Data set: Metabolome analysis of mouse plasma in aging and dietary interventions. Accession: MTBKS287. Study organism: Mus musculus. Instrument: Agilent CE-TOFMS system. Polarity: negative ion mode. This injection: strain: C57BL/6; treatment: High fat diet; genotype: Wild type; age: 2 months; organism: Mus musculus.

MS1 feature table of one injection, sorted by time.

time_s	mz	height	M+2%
436	92.469	2.3e3	-
436	91.034	2.0e3	-
436	120.268	5.4e3	-
436	194.989	1.9e3	-
436	294.982	1.6e3	-
437	118.869	1.7e3	-
437	61.737	1.4e3	-
438	77.996	4.5e3	-
438	60.545	3.7e3	-
438	118.958	1.7e3	-
438	121.753	1.6e3	-
438	58.941	4.6e3	-
438	118.388	1.9e3	-
439	118.185	2.1e3	-
440	121.663	1.5e3	-
440	60.337	5.0e3	-
440	62.028	2.3e3	-
440	61.509	1.8e3	-
440	61.920	1.4e3	-
441	61.167	2.4e3	-
441	118.135	1.9e3	-
442	60.166	6.8e3	-
442	58.776	4.1e3	-
442	118.754	1.7e3	-
442	60.600	3.6e3	-
443	120.498	4.0e3	-
443	61.304	2.2e3	-
443	655.995	1.5e3	-
444	59.774	1.0e4	-
444	120.920	2.5e3	-
444	62.024	2.2e3	-
445	59.950	7.5e3	-
445	118.514	1.9e3	-
446	194.984	1.9e3	-
446	121.624	1.6e3	-
446	60.550	3.8e3	-
446	60.881	2.7e3	-
446	75.980	2.4e3	-
446	194.989	1.8e3	-
447	118.463	1.9e3	-
447	106.021	1.9e3	-
447	118.590	1.8e3	-
448	58.811	4.1e3	-
449	60.754	2.9e3	-
450	60.184	6.7e3	-
450	120.313	4.8e3	-
450	92.448	2.1e3	-
450	92.481	2.0e3	-
451	118.286	1.9e3	-
451	61.573	1.7e3	-
452	92.133	1.1e4	-
452	61.892	1.4e3	-
452	120.173	7.3e3	-
452	120.523	3.9e3	-
452	62.028	2.2e3	-
452	128.999	1.8e3	-
453	121.143	2.7e3	-
454	59.725	1.2e4	-
454	58.642	4.2e3	-
454	121.201	2.2e3	-
454	61.856	1.4e3	-
454	120.587	3.7e3	-
455	59.891	8.4e3	-
456	61.994	4.5e3	-
456	120.447	4.0e3	-
456	60.121	8.9e3	-
456	60.166	6.9e3	-
456	118.933	1.7e3	-
457	121.239	2.2e3	-
458	91.038	1.8e3	-
458	77.023	1.5e3	-
458	60.310	5.2e3	-
459	58.624	3.9e3	-
459	118.438	1.8e3	-
460	60.184	6.9e3	-
461	152.059	2.1e3	-
461	61.920	1.5e3	-
462	134.047	2.0e3	-
462	60.356	4.9e3	-
462	58.660	4.1e3	-
462	60.926	2.5e3	-
462	60.949	2.5e3	-
463	61.158	2.4e3	-
464	121.426	1.8e3	-
465	60.166	6.7e3	-
465	119.988	6.1e3	-
465	120.997	2.3e3	-
465	118.927	1.9e3	-
466	61.185	2.3e3	-
466	118.066	1.8e3	-
466	194.988	1.5e3	-
467	60.292	5.3e3	-
468	60.681	3.3e3	-
468	61.422	2.0e3	-
468	61.363	1.9e3	-
468	60.872	2.6e3	-
469	58.941	4.7e3	-
469	58.811	4.2e3	-
469	121.740	1.4e3	-
470	58.972	4.5e3	-
470	61.090	2.9e3	-
470	106.021	1.8e3	-
470	119.891	7.7e3	-
470	120.561	3.6e3	-
470	152.064	2.0e3	-
470	61.691	1.6e3	-
470	92.688	1.4e3	-
471	59.842	9.0e3	-
472	94.018	4.2e3	-
472	122.036	2.7e3	-
472	92.548	1.8e3	-
473	60.854	2.7e3	-
473	118.933	1.8e3	-
474	118.223	1.9e3	-
474	120.817	2.6e3	-
474	61.518	1.8e3	-
475	120.211	7.0e3	-
476	119.988	6.1e3	-
478	61.367	2.0e3	-
478	61.395	1.8e3	-
478	60.117	8.9e3	-
478	118.742	1.7e3	-
479	58.674	4.1e3	-
479	655.990	1.8e3	-
479	92.593	1.6e3	-
479	61.728	1.5e3	-
480	96.970	1.1e4	-
480	118.198	2.0e3	-
481	134.044	2.0e3	-
482	92.133	1.0e4	-
482	60.220	6.1e3	-
482	61.181	2.2e3	-
484	60.166	6.7e3	-
484	120.211	5.8e3	-
484	121.599	1.5e3	-
484	61.957	1.4e3	-
485	96.983	1.1e4	-
485	61.591	1.7e3	-
486	60.378	5.0e3	-
486	91.038	4.0e3	-
486	61.386	1.9e3	-
486	94.018	4.4e3	-
486	92.336	3.1e3	-
486	92.358	2.7e3	-
486	92.526	1.8e3	-
487	92.218	4.2e3	-
487	60.627	3.5e3	-
487	61.482	1.7e3	-
488	94.015	4.2e3	-
488	120.965	2.3e3	-
488	122.036	2.3e3	-
489	120.639	3.3e3	-
489	118.401	1.8e3	-
489	61.678	1.6e3	-
490	121.201	2.3e3	-
490	60.600	3.5e3	-
491	61.263	2.1e3	-
491	118.565	1.7e3	-
492	655.986	1.6e3	-
492	60.184	6.8e3	-
493	92.191	4.9e3	-
494	61.154	2.5e3	-
495	128.999	2.2e3	-
496	119.745	1.0e4	-
496	60.166	7.1e3	-
496	61.646	1.5e3	-
496	59.868	8.9e3	-
496	119.809	8.2e3	-
496	118.249	1.9e3	-
497	120.173	6.9e3	-
497	58.887	4.1e3	-
497	106.025	1.8e3	-
497	121.393	1.7e3	-
498	120.293	5.0e3	-
499	61.163	2.4e3	-
499	655.995	1.6e3	-
500	60.143	7.2e3	-
500	60.573	3.6e3	-
500	118.369	1.9e3	-
500	120.230	6.1e3	-
501	92.162	5.7e3	-
503	121.682	1.6e3	-
504	91.038	2.0e3	-
504	77.023	1.6e3	-
504	92.133	1.0e4	-
504	59.850	9.0e3	-
505	119.975	5.8e3	-
506	60.112	8.5e3	-
506	106.024	1.8e3	-
506	92.615	1.5e3	-
506	59.810	1.0e4	-
506	655.987	1.7e3	-
507	60.988	5.6e3	-
508	60.736	3.1e3	-
508	118.755	1.5e3	-
509	60.963	2.4e3	-
509	134.047	1.9e3	-
509	61.390	1.9e3	-
509	118.654	1.7e3	-
510	120.613	3.2e3	-
